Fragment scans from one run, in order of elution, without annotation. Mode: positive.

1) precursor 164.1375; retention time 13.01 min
93.0664:77 107.0709:68 119.0718:72 120.0795:226 121.0870:154 134.0970:697 135.1045:999 136.1061:288 148.1131:133 149.1213:175

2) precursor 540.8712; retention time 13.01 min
129.9835:326 158.9627:201 174.9483:221 197.9794:251 200.9523:999 226.9484:208 265.9620:174 268.9324:137 272.9551:139 312.9415:152

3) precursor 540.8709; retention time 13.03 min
129.9644:164 134.9816:193 158.9354:310 200.9184:999 201.9191:154 226.9121:627 227.9140:213 265.9177:216 404.8571:136 504.2396:149

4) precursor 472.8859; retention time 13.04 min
106.9332:319 129.9622:436 130.9736:292 132.9683:250 158.9405:223 200.9193:999 207.0604:335 398.7621:282 437.5269:271 471.1877:298

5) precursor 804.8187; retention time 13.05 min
159.9438:134 226.9114:999 294.8884:153 362.8672:579 430.8375:463 431.8448:177 498.8173:245 566.7917:228 634.7810:159 702.7449:394

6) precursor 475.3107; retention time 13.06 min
158.9427:402 175.0445:365 200.9186:999 202.9942:358 227.0524:433 265.9151:333 269.0199:320 270.0620:308 336.3863:314 340.9933:320

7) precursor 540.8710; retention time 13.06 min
129.9741:192 158.9374:312 195.0609:135 197.9369:137 200.9164:999 226.9114:280 227.9127:139 266.9123:148 437.1394:146 538.2126:150

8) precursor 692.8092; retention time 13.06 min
158.9389:245 200.9184:197 216.8826:196 226.9108:999 227.9142:182 336.8707:194 352.8372:178 362.8618:162 430.8374:162 476.7900:204

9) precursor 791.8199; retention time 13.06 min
226.9094:999 336.8930:218 362.8672:350 401.1335:184 430.8331:417 498.8108:213 566.7925:189 608.7728:186 676.7557:230 790.3164:192

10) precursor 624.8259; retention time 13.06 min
158.9370:379 200.9200:332 216.8864:408 218.8825:212 226.9121:999 336.8644:190 340.2882:152 352.8536:138 390.3504:140 472.8246:190

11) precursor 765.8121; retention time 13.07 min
158.9342:303 226.9121:999 362.8675:310 393.2307:207 420.8081:193 422.8132:371 430.8406:498 498.8111:176 558.7620:282 566.7938:205

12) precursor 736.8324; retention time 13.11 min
158.9655:147 226.9515:999 294.9403:154 295.9380:55 362.9272:343 430.9138:422 498.9035:189 566.8872:210 634.8782:173 702.8646:137

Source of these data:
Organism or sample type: Acropora yongei
Acquired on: maXis
Sample: method: C18 UPLC, positive ESI, maXis Q-TOF; extract: 70% methanol; material: coral tissue extract
Dataset: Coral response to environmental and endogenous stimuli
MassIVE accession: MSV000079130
